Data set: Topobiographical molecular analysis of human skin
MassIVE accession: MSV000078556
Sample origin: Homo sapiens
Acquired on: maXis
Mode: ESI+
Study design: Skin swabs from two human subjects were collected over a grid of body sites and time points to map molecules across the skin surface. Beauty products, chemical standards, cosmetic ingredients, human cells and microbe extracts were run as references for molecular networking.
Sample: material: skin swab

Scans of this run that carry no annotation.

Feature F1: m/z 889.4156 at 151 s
101.027 | 9
109.025 | 8
159.087 | 10
159.117 | 10
167.107 | 9
175.077 | 11
193.084 | 18
199.116 | 9
211.114 | 9
265.141 | 100
266.147 | 19
283.149 | 17
305.122 | 9
339.109 | 9
427.196 | 15
445.208 | 40
446.208 | 25
450.179 | 8
467.186 | 15
795.299 | 8
849.618 | 8
887.698 | 8

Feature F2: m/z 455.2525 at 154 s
129.055 | 10
133.084 | 23
177.112 | 12
195.118 | 21
199.093 | 14
205.088 | 10
224.045 | 9
230.067 | 12
239.143 | 12
243.122 | 16
250.067 | 10
261.131 | 15
267.008 | 10
267.152 | 14
305.157 | 13
313.071 | 10
349.177 | 12
394.906 | 9
452.206 | 9
452.244 | 10
453.208 | 85
455.248 | 100

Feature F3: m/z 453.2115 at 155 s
114.054 | 5
120.083 | 5
123.049 | 5
129.100 | 4
137.058 | 5
141.114 | 4
167.066 | 6
177.117 | 4
184.074 | 4
184.092 | 5
186.029 | 5
227.088 | 5
238.143 | 5
239.129 | 4
277.117 | 5
278.191 | 4
296.098 | 5
369.191 | 4
384.193 | 4
450.255 | 5
451.214 | 26
453.210 | 100

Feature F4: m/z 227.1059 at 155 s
100.933 | 4
105.033 | 4
117.089 | 5
118.996 | 5
120.083 | 5
126.044 | 4
162.037 | 5
171.011 | 5
176.068 | 4
181.127 | 5
183.079 | 5
184.962 | 4
186.953 | 5
189.041 | 6
207.135 | 5
208.109 | 5
213.106 | 5
216.147 | 5
225.107 | 17
225.161 | 8
225.196 | 5
227.103 | 100

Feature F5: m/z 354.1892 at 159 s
110.065 | 5
121.040 | 4
155.065 | 4
156.075 | 5
160.054 | 7
167.079 | 4
181.030 | 4
185.051 | 5
197.077 | 4
212.033 | 5
213.048 | 6
224.084 | 7
237.021 | 6
237.113 | 4
242.266 | 6
264.108 | 4
269.116 | 10
271.995 | 4
335.155 | 7
336.179 | 9
352.158 | 6
354.186 | 100

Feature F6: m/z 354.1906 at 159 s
127.035 | 3
130.121 | 3
143.069 | 3
150.088 | 4
179.067 | 3
187.140 | 3
189.059 | 3
204.115 | 3
214.107 | 4
256.067 | 4
269.121 | 4
277.025 | 3
283.150 | 3
296.140 | 4
311.062 | 3
311.164 | 3
315.104 | 3
317.119 | 4
335.210 | 3
336.171 | 5
352.149 | 6
354.187 | 100

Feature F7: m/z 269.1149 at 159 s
97.101 | 15
109.104 | 15
111.123 | 8
113.092 | 8
123.115 | 13
135.116 | 9
181.111 | 9
209.091 | 10
209.163 | 10
221.085 | 10
222.115 | 10
226.094 | 11
229.009 | 11
233.067 | 15
233.220 | 9
246.081 | 10
247.028 | 16
248.140 | 10
249.021 | 9
249.113 | 18
267.155 | 33
269.113 | 100

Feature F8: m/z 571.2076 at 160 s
140.044 | 12
153.054 | 11
155.070 | 7
181.050 | 100
182.052 | 16
211.093 | 9
229.108 | 8
253.107 | 13
269.078 | 10
288.147 | 8
301.100 | 9
313.046 | 8
317.119 | 9
319.113 | 8
337.126 | 9
343.101 | 39
345.119 | 8
349.115 | 7
368.145 | 7
405.157 | 7
510.014 | 8
569.200 | 15

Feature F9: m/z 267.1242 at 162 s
128.060 | 5
187.074 | 7
249.111 | 100
250.115 | 11

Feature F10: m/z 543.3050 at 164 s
99.043 | 11
110.072 | 7
125.060 | 9
133.084 | 38
149.083 | 7
155.070 | 14
167.071 | 14
173.093 | 7
177.112 | 30
181.046 | 34
221.138 | 17
261.135 | 33
283.176 | 11
305.160 | 32
306.163 | 7
343.105 | 11
393.213 | 13
411.225 | 7
499.276 | 11
541.191 | 11
541.290 | 8
543.297 | 100

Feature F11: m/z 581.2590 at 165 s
123.040 | 5
133.087 | 7
149.081 | 4
167.069 | 4
181.047 | 8
181.081 | 4
182.089 | 5
229.085 | 4
267.148 | 4
289.167 | 4
292.129 | 4
297.170 | 4
321.175 | 4
337.106 | 6
356.207 | 5
359.145 | 4
406.402 | 4
427.224 | 4
577.356 | 4
579.217 | 7
579.265 | 5
581.257 | 100

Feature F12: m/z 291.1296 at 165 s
95.082 | 7
126.048 | 7
127.026 | 7
130.044 | 6
130.069 | 6
139.059 | 8
175.059 | 6
182.115 | 6
219.102 | 6
225.082 | 7
228.195 | 6
234.183 | 6
251.081 | 7
252.123 | 9
254.139 | 7
254.173 | 10
262.195 | 6
272.187 | 8
273.150 | 6
281.094 | 6
284.121 | 6
291.126 | 100

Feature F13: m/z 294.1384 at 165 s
119.087 | 15
145.064 | 8
163.147 | 8
186.084 | 8
198.099 | 8
205.117 | 8
206.060 | 8
209.117 | 14
219.123 | 8
223.124 | 8
233.062 | 8
243.148 | 8
255.243 | 14
269.026 | 8
269.083 | 9
278.186 | 11
278.211 | 8
283.141 | 10
284.051 | 19
291.123 | 9
292.127 | 10
294.134 | 100

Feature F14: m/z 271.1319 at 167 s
96.091 | 2
120.048 | 2
149.134 | 3
159.077 | 2
161.064 | 2
163.026 | 4
170.058 | 2
174.071 | 2
188.150 | 2
189.044 | 2
196.083 | 2
198.112 | 3
205.094 | 4
215.055 | 3
219.120 | 4
233.065 | 7
241.168 | 2
251.080 | 3
251.137 | 3
253.116 | 4
253.137 | 5
271.130 | 100

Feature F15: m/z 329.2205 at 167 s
115.056 | 8
129.050 | 7
137.056 | 8
138.058 | 9
141.067 | 8
147.051 | 7
149.057 | 10
155.068 | 9
172.128 | 8
181.097 | 8
184.063 | 7
202.180 | 7
212.126 | 8
216.204 | 10
237.092 | 8
269.193 | 13
285.275 | 12
286.284 | 24
294.180 | 8
305.292 | 9
312.194 | 11
329.217 | 100

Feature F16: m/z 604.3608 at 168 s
110.070 | 4
111.043 | 3
133.081 | 3
151.095 | 3
155.142 | 3
177.111 | 5
217.107 | 4
228.036 | 4
243.125 | 3
263.139 | 5
291.115 | 4
305.148 | 4
343.119 | 4
359.175 | 3
365.132 | 5
401.077 | 4
499.268 | 4
587.328 | 44
588.328 | 14
589.335 | 4
602.804 | 4
604.354 | 100

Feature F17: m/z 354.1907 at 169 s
109.102 | 5
121.037 | 10
131.091 | 5
139.106 | 5
142.998 | 5
154.057 | 5
191.118 | 5
193.050 | 6
202.053 | 5
205.095 | 8
208.123 | 5
283.060 | 5
292.065 | 5
297.157 | 5
311.104 | 5
335.154 | 6
336.177 | 8
349.200 | 5
351.194 | 5
352.172 | 7
352.242 | 5
354.187 | 100

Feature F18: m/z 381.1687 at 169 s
93.045 | 9
107.049 | 10
114.090 | 9
121.038 | 37
125.092 | 10
147.054 | 10
154.017 | 9
157.017 | 9
162.070 | 9
163.079 | 9
179.059 | 11
229.048 | 11
249.049 | 9
257.156 | 10
277.058 | 10
309.710 | 11
320.173 | 9
363.152 | 87
364.156 | 16
370.193 | 10
379.169 | 17
381.165 | 100

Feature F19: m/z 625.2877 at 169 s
105.033 | 5
137.063 | 6
140.053 | 5
197.079 | 8
224.158 | 5
245.183 | 7
262.076 | 5
305.157 | 5
308.172 | 8
309.171 | 5
320.114 | 5
330.184 | 5
335.159 | 5
516.070 | 5
541.215 | 6
547.152 | 6
572.339 | 5
577.310 | 5
595.135 | 7
601.238 | 5
623.192 | 5
625.283 | 100

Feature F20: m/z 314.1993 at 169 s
97.064 | 27
101.993 | 27
105.070 | 39
111.084 | 29
112.986 | 27
128.018 | 34
133.087 | 53
145.015 | 61
149.058 | 100
175.092 | 27
186.086 | 36
199.084 | 29
208.099 | 47
215.077 | 30
221.151 | 72
239.161 | 29
241.159 | 28
257.079 | 34
291.126 | 38
296.183 | 48
297.187 | 27
305.153 | 30

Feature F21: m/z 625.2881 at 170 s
122.067 | 6
157.089 | 6
157.139 | 6
181.045 | 10
242.024 | 8
258.097 | 6
261.137 | 6
274.156 | 8
279.150 | 6
283.143 | 6
296.173 | 6
322.080 | 7
359.133 | 6
365.138 | 10
367.215 | 8
370.150 | 9
513.287 | 6
571.337 | 11
585.782 | 7
623.229 | 11
623.360 | 10
625.281 | 100

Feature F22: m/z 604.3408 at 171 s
111.044 | 11
125.059 | 4
133.085 | 11
155.048 | 5
173.079 | 4
181.052 | 5
197.168 | 4
219.109 | 4
221.136 | 8
283.180 | 5
305.162 | 4
350.189 | 5
394.206 | 5
501.696 | 5
534.014 | 4
544.318 | 4
547.334 | 5
569.319 | 6
587.328 | 100
588.331 | 30
589.335 | 7
590.347 | 4

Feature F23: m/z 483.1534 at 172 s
140.046 | 16
151.038 | 10
153.054 | 11
154.058 | 6
171.068 | 7
181.048 | 100
181.078 | 5
182.052 | 20
199.058 | 10
207.062 | 6
231.063 | 20
232.067 | 8
241.065 | 10
242.072 | 6
249.074 | 7
267.082 | 6
283.080 | 8
313.090 | 5
321.139 | 5
325.090 | 10
343.100 | 11
481.249 | 7

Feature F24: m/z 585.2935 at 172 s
100.114 | 3
133.083 | 5
155.070 | 5
163.071 | 3
167.071 | 3
181.048 | 5
187.072 | 3
221.134 | 4
242.049 | 3
265.162 | 3
283.179 | 3
294.151 | 3
295.110 | 3
305.159 | 4
320.181 | 3
387.086 | 3
393.210 | 4
394.194 | 3
406.206 | 3
561.611 | 3
583.300 | 5
585.287 | 100

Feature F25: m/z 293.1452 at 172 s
139.047 | 3
144.079 | 5
145.014 | 4
151.099 | 4
155.099 | 5
163.025 | 4
166.086 | 5
175.096 | 3
178.118 | 3
188.103 | 7
189.040 | 5
196.083 | 5
207.055 | 3
218.103 | 4
231.048 | 3
232.130 | 7
233.067 | 10
251.076 | 4
255.151 | 3
274.172 | 7
285.158 | 13
293.142 | 100

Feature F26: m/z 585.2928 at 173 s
106.042 | 7
133.085 | 7
141.116 | 9
142.122 | 6
145.062 | 9
153.061 | 6
230.145 | 7
240.061 | 7
247.142 | 7
262.140 | 7
305.162 | 7
306.172 | 9
319.118 | 7
323.146 | 15
367.158 | 7
427.157 | 7
471.151 | 7
525.287 | 11
535.251 | 7
557.210 | 7
566.513 | 7
585.286 | 100

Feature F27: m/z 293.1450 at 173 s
133.087 | 10
136.101 | 5
144.074 | 7
163.024 | 6
166.087 | 12
174.069 | 6
175.075 | 5
183.074 | 9
197.054 | 6
199.121 | 6
216.164 | 10
219.118 | 6
221.146 | 8
232.134 | 6
233.071 | 10
250.130 | 6
273.113 | 5
274.168 | 10
277.094 | 11
285.160 | 8
291.081 | 6
293.143 | 100

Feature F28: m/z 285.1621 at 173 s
99.043 | 48
121.101 | 46
124.072 | 54
133.084 | 100
144.072 | 52
145.117 | 52
147.078 | 62
155.097 | 54
183.064 | 46
197.129 | 54
198.088 | 48
210.115 | 46
213.111 | 46
221.138 | 46
247.134 | 50
253.176 | 48
258.129 | 50
265.252 | 73
267.120 | 50
279.050 | 50
283.129 | 52
283.152 | 88

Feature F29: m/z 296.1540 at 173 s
99.080 | 9
109.103 | 8
119.080 | 8
157.077 | 7
178.086 | 8
181.092 | 8
200.105 | 7
210.130 | 8
219.215 | 11
221.224 | 7
239.239 | 16
247.101 | 8
257.247 | 23
272.076 | 9
278.180 | 9
278.260 | 9
279.086 | 7
284.084 | 8
285.097 | 8
285.163 | 21
294.143 | 9
296.151 | 100

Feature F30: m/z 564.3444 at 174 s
133.085 | 34
144.079 | 7
147.041 | 7
177.110 | 14
178.116 | 6
230.100 | 6
277.101 | 6
283.143 | 6
309.186 | 7
320.159 | 7
365.132 | 6
369.210 | 6
397.241 | 7
425.261 | 6
503.307 | 9
545.191 | 9
547.332 | 100
548.334 | 34
549.337 | 16
561.159 | 8
561.324 | 7
562.155 | 7

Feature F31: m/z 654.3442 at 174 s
229.015 | 2
249.112 | 3
337.100 | 2
371.132 | 2
443.170 | 2
507.386 | 2
609.301 | 2
633.362 | 2
634.361 | 2
650.386 | 3
651.275 | 2
651.398 | 3
654.337 | 100

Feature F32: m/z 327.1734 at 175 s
133.084 | 48
175.093 | 22
185.111 | 17
186.086 | 33
208.098 | 22
219.119 | 17
230.113 | 46
241.132 | 13
243.121 | 12
252.123 | 33
261.131 | 14
267.266 | 32
274.140 | 17
285.276 | 55
286.281 | 11
303.139 | 12
303.287 | 20
304.291 | 11
305.157 | 20
316.180 | 100
316.679 | 59
317.179 | 21

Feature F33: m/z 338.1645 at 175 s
99.043 | 3
133.085 | 5
173.082 | 3
194.118 | 2
196.984 | 3
197.112 | 3
208.100 | 8
230.112 | 5
233.073 | 3
252.128 | 3
259.111 | 3
287.149 | 4
296.094 | 2
305.154 | 3
305.666 | 3
306.158 | 2
322.202 | 6
327.169 | 31
327.672 | 11
335.654 | 11
336.155 | 7
338.162 | 100

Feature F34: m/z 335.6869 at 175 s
99.041 | 7
133.084 | 6
139.049 | 6
177.114 | 8
186.087 | 7
189.044 | 6
194.068 | 6
208.100 | 12
219.125 | 11
230.113 | 9
252.126 | 13
263.151 | 6
291.128 | 6
298.198 | 17
316.178 | 30
316.212 | 11
316.682 | 9
317.180 | 7
325.196 | 6
327.170 | 100
327.673 | 21
328.171 | 6

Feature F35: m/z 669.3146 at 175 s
107.047 | 4
182.153 | 4
199.057 | 4
202.120 | 4
237.101 | 4
254.136 | 4
284.091 | 4
325.199 | 5
330.072 | 4
332.152 | 4
336.193 | 4
353.149 | 4
370.173 | 5
371.149 | 4
386.113 | 5
429.247 | 4
526.205 | 5
590.966 | 4
615.369 | 5
620.693 | 4
667.161 | 5
669.310 | 100

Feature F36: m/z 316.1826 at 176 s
105.032 | 33
129.052 | 26
133.084 | 94
145.017 | 37
149.059 | 100
166.086 | 39
175.059 | 40
175.096 | 26
188.107 | 44
189.040 | 34
196.136 | 27
197.110 | 55
207.120 | 26
217.107 | 27
218.098 | 43
219.123 | 38
233.072 | 44
241.131 | 34
279.143 | 40
300.128 | 29
305.157 | 27
307.681 | 28

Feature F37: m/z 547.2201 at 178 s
99.068 | 13
131.084 | 9
137.057 | 10
167.069 | 9
171.104 | 10
192.051 | 9
193.158 | 9
211.128 | 10
219.082 | 10
249.074 | 9
263.075 | 9
265.156 | 10
267.155 | 13
298.144 | 9
346.180 | 10
469.706 | 10
511.204 | 13
517.712 | 11
526.990 | 10
530.257 | 14
540.804 | 9
547.215 | 100

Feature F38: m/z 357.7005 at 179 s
133.085 | 16
182.070 | 6
186.084 | 6
208.098 | 6
233.070 | 11
241.134 | 6
251.080 | 7
252.125 | 13
274.138 | 7
277.092 | 6
296.150 | 9
305.158 | 6
331.175 | 8
338.193 | 26
338.695 | 10
339.199 | 7
346.706 | 15
347.166 | 6
347.205 | 9
349.183 | 100
349.685 | 37
350.185 | 10

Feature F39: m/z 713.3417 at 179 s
123.051 | 3
125.057 | 2
163.067 | 3
197.123 | 2
207.069 | 2
208.140 | 3
221.138 | 2
223.055 | 3
230.106 | 3
263.110 | 3
293.034 | 2
317.058 | 2
323.173 | 2
379.678 | 3
451.188 | 5
537.664 | 3
584.715 | 2
641.329 | 3
643.581 | 2
652.875 | 3
708.659 | 3
713.336 | 100

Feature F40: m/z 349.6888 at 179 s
133.084 | 7
185.114 | 100
186.085 | 7
186.117 | 11
208.097 | 5
230.112 | 8
252.125 | 14
261.129 | 5
274.138 | 10
296.150 | 5
303.137 | 5
305.156 | 9
331.175 | 7
338.195 | 9
338.695 | 11
339.197 | 8
349.684 | 12

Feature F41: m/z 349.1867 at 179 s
133.086 | 7
177.112 | 6
185.114 | 100
186.117 | 10
208.099 | 4
219.122 | 7
230.114 | 6
241.137 | 5
252.126 | 4
261.128 | 5
263.149 | 4
274.138 | 7
305.155 | 6
338.193 | 29
338.694 | 16
339.195 | 6
349.183 | 25

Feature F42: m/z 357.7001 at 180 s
163.075 | 10
174.082 | 5
177.112 | 5
208.095 | 9
230.111 | 9
233.065 | 5
252.126 | 9
274.138 | 8
286.118 | 7
303.139 | 4
305.156 | 10
317.065 | 6
322.199 | 5
331.170 | 5
338.193 | 44
338.695 | 22
346.705 | 15
347.208 | 8
349.183 | 100
349.683 | 26
350.187 | 8
355.134 | 5

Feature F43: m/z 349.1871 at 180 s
166.091 | 4
177.111 | 5
185.114 | 100
186.117 | 10
208.101 | 4
219.121 | 5
241.139 | 6
338.193 | 9
338.696 | 7
349.182 | 15

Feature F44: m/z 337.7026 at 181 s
133.086 | 16
144.076 | 5
166.088 | 5
177.110 | 5
188.102 | 14
210.116 | 8
232.128 | 8
318.195 | 20
318.698 | 9
326.705 | 8
327.207 | 4
329.186 | 100
329.687 | 32
330.189 | 7

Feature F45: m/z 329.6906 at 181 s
133.085 | 97
144.075 | 77
149.060 | 13
166.089 | 67
177.111 | 51
178.115 | 17
188.101 | 100
210.114 | 70
221.136 | 26
232.124 | 45
237.092 | 12
254.140 | 20
265.159 | 13
276.156 | 22
287.683 | 13
296.682 | 14
307.172 | 19
311.130 | 18
312.130 | 15
318.692 | 49
319.201 | 25
329.687 | 48

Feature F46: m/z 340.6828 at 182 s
105.033 | 41
108.087 | 21
150.102 | 22
163.073 | 63
166.091 | 23
177.111 | 20
181.047 | 35
202.024 | 21
204.087 | 24
225.070 | 20
250.192 | 22
252.838 | 23
279.094 | 22
289.170 | 21
306.172 | 20
322.194 | 23
324.213 | 28
329.689 | 33
330.191 | 36
338.103 | 36
338.188 | 50
340.679 | 100

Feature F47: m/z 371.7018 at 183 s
133.085 | 47
177.111 | 29
191.141 | 11
208.099 | 24
209.152 | 12
230.112 | 29
241.132 | 20
252.125 | 43
261.129 | 16
274.138 | 36
296.151 | 36
303.141 | 14
305.156 | 11
318.168 | 10
338.691 | 11
347.167 | 23
349.182 | 23
360.203 | 39
360.707 | 100
361.208 | 52
369.219 | 24
371.697 | 56

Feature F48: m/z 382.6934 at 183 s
133.085 | 9
177.109 | 7
208.098 | 3
230.110 | 4
248.139 | 7
263.149 | 4
274.140 | 7
305.155 | 6
307.173 | 5
319.098 | 4
347.165 | 6
371.195 | 49
371.698 | 58
372.199 | 28
372.698 | 6
375.203 | 5
379.686 | 5
380.182 | 8
380.210 | 11
380.705 | 11
381.185 | 6
382.689 | 100

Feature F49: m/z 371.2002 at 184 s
133.084 | 23
177.111 | 14
191.142 | 8
208.102 | 10
209.152 | 10
219.122 | 11
230.114 | 17
241.136 | 13
243.119 | 10
252.125 | 21
263.147 | 17
274.139 | 19
285.164 | 10
287.150 | 8
296.151 | 12
349.183 | 12
360.206 | 100
360.707 | 62
361.207 | 15
368.716 | 15
369.218 | 16
371.196 | 72

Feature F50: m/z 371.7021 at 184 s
133.086 | 69
137.059 | 34
177.112 | 34
185.113 | 98
186.083 | 58
209.151 | 55
219.125 | 59
239.129 | 33
252.127 | 74
261.126 | 47
263.152 | 36
274.139 | 45
303.137 | 36
327.171 | 32
338.695 | 37
349.179 | 38
360.205 | 83
360.707 | 86
361.211 | 73
369.721 | 36
370.172 | 61
371.700 | 100

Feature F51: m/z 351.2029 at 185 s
133.085 | 70
134.087 | 6
144.075 | 13
166.089 | 25
177.111 | 40
188.102 | 45
199.125 | 27
210.114 | 31
221.136 | 36
232.130 | 17
243.151 | 21
254.141 | 20
265.165 | 13
307.173 | 6
309.189 | 6
318.198 | 6
340.209 | 100
340.709 | 59
341.212 | 15
348.719 | 18
349.221 | 12
351.200 | 83

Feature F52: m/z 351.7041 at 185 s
133.085 | 58
144.076 | 40
166.090 | 65
175.097 | 12
177.112 | 55
188.102 | 72
189.106 | 10
199.124 | 20
200.130 | 13
210.116 | 36
221.134 | 16
232.129 | 45
243.150 | 15
254.142 | 37
276.151 | 13
329.189 | 24
340.208 | 30
340.711 | 100
341.209 | 35
349.218 | 18
349.726 | 14
351.703 | 82

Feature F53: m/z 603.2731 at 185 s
99.047 | 6
171.028 | 7
183.069 | 7
199.058 | 5
209.045 | 26
210.047 | 7
213.016 | 5
219.138 | 5
227.057 | 48
228.060 | 9
245.067 | 37
246.082 | 7
263.079 | 30
264.086 | 5
309.056 | 5
370.078 | 5
414.162 | 7
415.164 | 100
416.165 | 31
417.160 | 5
418.166 | 8
433.178 | 10

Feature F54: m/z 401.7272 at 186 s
133.085 | 9
263.147 | 4
274.138 | 4
382.219 | 23
382.721 | 21
383.221 | 5
390.732 | 21
391.232 | 16
391.737 | 6
393.210 | 100
393.712 | 37
394.210 | 12
399.243 | 6
401.721 | 18

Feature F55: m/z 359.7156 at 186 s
133.085 | 20
163.072 | 23
166.088 | 16
185.109 | 13
240.160 | 53
241.163 | 15
249.184 | 24
258.169 | 26
306.203 | 25
324.214 | 97
325.217 | 15
326.228 | 14
340.207 | 61
340.712 | 24
342.226 | 37
343.230 | 15
344.233 | 12
348.720 | 44
349.219 | 14
351.200 | 100
351.700 | 40
359.713 | 18

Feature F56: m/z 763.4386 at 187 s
133.085 | 17
155.069 | 6
177.111 | 15
221.136 | 6
239.145 | 4
261.129 | 8
265.162 | 4
305.159 | 7
310.193 | 4
327.202 | 4
331.173 | 9
349.184 | 7
373.222 | 6
393.210 | 7
395.201 | 8
419.221 | 4
437.234 | 6
481.258 | 6
525.286 | 6
613.336 | 4
745.407 | 5
763.432 | 100

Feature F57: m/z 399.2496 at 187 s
133.085 | 9
274.140 | 5
296.151 | 4
382.219 | 46
382.720 | 18
390.732 | 62
391.233 | 28
391.734 | 9
393.210 | 100
393.712 | 27
394.212 | 5
399.247 | 9

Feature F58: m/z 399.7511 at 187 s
133.085 | 8
177.110 | 4
252.124 | 5
274.139 | 5
296.149 | 8
382.219 | 54
382.719 | 18
383.221 | 5
390.732 | 50
391.233 | 18
391.735 | 7
393.210 | 100
393.711 | 32
394.213 | 9

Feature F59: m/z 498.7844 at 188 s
107.047 | 18
133.085 | 16
167.071 | 12
177.113 | 15
281.151 | 16
317.173 | 49
318.177 | 13
337.100 | 16
393.212 | 22
476.234 | 13
479.272 | 34
479.786 | 36
481.265 | 13
487.790 | 78
488.291 | 18
488.805 | 15
490.266 | 100
490.768 | 22
491.261 | 27
496.807 | 21
497.162 | 30
498.784 | 69

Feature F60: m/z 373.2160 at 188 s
133.085 | 52
144.076 | 11
155.097 | 8
166.089 | 20
177.111 | 37
188.102 | 26
199.124 | 14
210.116 | 22
221.137 | 31
232.129 | 16
243.150 | 18
254.141 | 10
265.162 | 8
276.154 | 7
318.195 | 6
340.209 | 7
362.222 | 100
362.723 | 49
363.224 | 18
370.734 | 33
371.233 | 14
373.212 | 77

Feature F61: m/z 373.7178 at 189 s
133.085 | 69
144.074 | 28
155.098 | 9
166.089 | 35
177.111 | 55
188.102 | 81
199.124 | 16
210.115 | 51
221.136 | 32
232.127 | 41
243.150 | 14
254.142 | 33
265.162 | 11
276.156 | 17
351.197 | 14
362.221 | 36
362.722 | 100
363.224 | 36
363.728 | 11
371.235 | 25
371.739 | 15
373.714 | 98

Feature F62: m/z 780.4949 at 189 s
121.099 | 23
128.065 | 27
129.102 | 25
155.071 | 30
159.097 | 23
324.286 | 25
325.199 | 24
409.108 | 26
419.264 | 24
488.189 | 24
514.554 | 29
515.552 | 25
557.112 | 24
591.242 | 24
617.334 | 31
689.400 | 24
690.146 | 24
745.187 | 26
763.424 | 100
764.439 | 38
765.461 | 32
775.724 | 24

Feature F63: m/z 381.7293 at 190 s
133.084 | 15
166.090 | 6
177.110 | 6
188.101 | 11
210.115 | 9
232.128 | 7
243.155 | 6
254.142 | 6
265.163 | 5
351.195 | 4
362.222 | 33
362.723 | 13
363.227 | 6
370.735 | 28
371.235 | 19
373.212 | 100
373.714 | 50
374.213 | 11
379.244 | 5
